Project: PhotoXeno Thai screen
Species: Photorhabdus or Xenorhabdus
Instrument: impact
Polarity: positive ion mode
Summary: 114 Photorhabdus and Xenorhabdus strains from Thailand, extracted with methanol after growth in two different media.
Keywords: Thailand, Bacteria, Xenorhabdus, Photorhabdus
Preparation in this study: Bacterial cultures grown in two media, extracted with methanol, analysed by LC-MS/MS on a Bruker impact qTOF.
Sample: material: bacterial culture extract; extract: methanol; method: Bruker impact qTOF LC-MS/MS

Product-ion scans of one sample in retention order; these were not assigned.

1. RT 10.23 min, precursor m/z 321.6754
strong (>30%): 132.1007
medium (5-30%): 95.0834 97.0631 97.0993 107.0838 109.0995 121.1003 262.1386 295.6823 305.1829

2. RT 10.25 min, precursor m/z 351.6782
strong (>30%): 95.0842 132.1011
medium (5-30%): 97.0998 109.0999 119.0843 123.1160 130.0850 133.1014 189.1633
weak (<5%): 107.0845

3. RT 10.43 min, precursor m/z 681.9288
strong (>30%): 267.1701 285.1801 384.2488 497.3320
medium (5-30%): 196.1327 214.1435 326.2426 356.2535 385.2548 575.3647

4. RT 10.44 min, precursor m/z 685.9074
strong (>30%): 196.1321 267.1700 285.1807 384.2484
medium (5-30%): 143.1170 186.1484 214.1432 268.1732 356.2531 685.9109

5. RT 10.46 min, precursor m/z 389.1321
strong (>30%): 115.0523 136.9740 149.0244 220.0838 259.0427 259.0687 277.0512 288.0744 329.2939 389.1352

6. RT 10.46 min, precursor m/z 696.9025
strong (>30%): 693.8982 694.4002 696.9067
medium (5-30%): 384.2485 694.9022
weak (<5%): 267.1700 285.1817 385.2506 686.4169 693.4235

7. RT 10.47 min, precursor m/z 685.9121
strong (>30%): 267.1703 285.1808 384.2486 497.3332 685.9153
medium (5-30%): 143.1170 356.2539 385.2520 579.3464 579.8521

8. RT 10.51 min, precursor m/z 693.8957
strong (>30%): 693.8996
medium (5-30%): 132.1003 267.1695 268.1739 285.1805 356.2805 357.2800 384.2470 413.2637 550.8389

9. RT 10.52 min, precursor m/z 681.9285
strong (>30%): 267.1700 285.1802 356.2534 384.2480 497.3330
medium (5-30%): 196.1330 214.1416 385.2508 400.2418 575.3662

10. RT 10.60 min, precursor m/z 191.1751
strong (>30%): 107.0473 135.0426 163.0861 164.1065
medium (5-30%): 95.0829 120.0787 122.0951 150.0932 165.0722 189.0721

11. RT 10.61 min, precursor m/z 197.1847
strong (>30%): 98.0586 107.0499 124.1112 135.0434 154.0735 169.1324
medium (5-30%): 124.0752 150.0930 153.0669 177.1635

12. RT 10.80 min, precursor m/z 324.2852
strong (>30%): 320.2562 321.2575 322.2623
medium (5-30%): 121.0224 134.9777 153.0672 175.0321 200.8711 257.1951 320.2883

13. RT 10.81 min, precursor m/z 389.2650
strong (>30%): 149.0210 154.0837 279.1928 280.1983 320.2543
medium (5-30%): 136.9736 142.0861 148.9571 188.0575 321.2597

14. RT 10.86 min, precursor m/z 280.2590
strong (>30%): 191.0853 192.0928 203.0852 220.0879
medium (5-30%): 149.0230 193.0970 202.0771 205.0996 221.0911 238.2515

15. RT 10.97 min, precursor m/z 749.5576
strong (>30%): 380.2765 392.2765
medium (5-30%): 381.2800 393.2798
weak (<5%): 279.1925 394.2830

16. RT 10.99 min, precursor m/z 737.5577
strong (>30%): 132.1012 370.2946 380.2765
medium (5-30%): 306.2788 324.2890 352.2842 353.2863 371.2970 381.2795
weak (<5%): 133.1038

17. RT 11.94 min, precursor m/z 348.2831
strong (>30%): 348.2857
medium (5-30%): 136.9739 158.0957 160.0244 162.9807
weak (<5%): 111.0804 166.0011 175.0335 193.9751 340.2659

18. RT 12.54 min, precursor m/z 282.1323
strong (>30%): 192.0925 222.1147 252.1250
medium (5-30%): 191.0846 207.0911 214.0992 215.1069 220.0880 229.1232 231.1206

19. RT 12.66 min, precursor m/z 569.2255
strong (>30%): 569.2287
medium (5-30%): 175.0334 176.0752
weak (<5%): 148.0569 158.9649 177.0497 185.1272 199.1688 226.9485 419.0038

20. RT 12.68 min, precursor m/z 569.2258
strong (>30%): 569.2278
weak (<5%): 102.0655 133.0865 157.0979 158.9725 175.0339 226.9504 227.1247 289.1569 373.1529

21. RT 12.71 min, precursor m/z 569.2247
strong (>30%): 569.2289
medium (5-30%): 175.0336
weak (<5%): 120.9637 144.0749 184.8892 200.0360 226.9497 226.9859 229.8833 258.9893

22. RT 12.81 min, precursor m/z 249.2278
strong (>30%): 95.0590
medium (5-30%): 96.0637 107.0592 108.0672
weak (<5%): 109.0743 121.0747 135.0921

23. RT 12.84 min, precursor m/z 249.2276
strong (>30%): 95.0590
medium (5-30%): 96.0631 107.0592 108.0665 121.0753
weak (<5%): 109.0753 122.0822 135.0909 136.0984

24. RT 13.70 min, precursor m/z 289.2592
strong (>30%): 95.0589 107.0588 121.0752 180.0801 289.2630
medium (5-30%): 135.0908 149.1065 181.0872 191.1552 219.1845

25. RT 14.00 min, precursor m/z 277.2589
strong (>30%): 95.0592 277.2631
medium (5-30%): 107.0596 191.0852 192.0932 220.0885
weak (<5%): 96.0637 108.0673 121.0760 202.0773

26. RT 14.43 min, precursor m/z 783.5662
strong (>30%): 393.2966 413.2652
medium (5-30%): 394.3001 414.2691
weak (<5%): 301.1409 395.3030

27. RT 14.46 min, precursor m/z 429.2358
strong (>30%): 158.9639 226.9511
medium (5-30%): 95.0843 120.0794 175.0344 301.1402 342.0823 425.3354 427.2470 427.3381

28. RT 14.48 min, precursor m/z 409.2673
strong (>30%): 189.0152 301.1397
medium (5-30%): 135.0022 171.0043 175.0351 302.1453 406.2560 406.3437
weak (<5%): 190.0198 407.3184
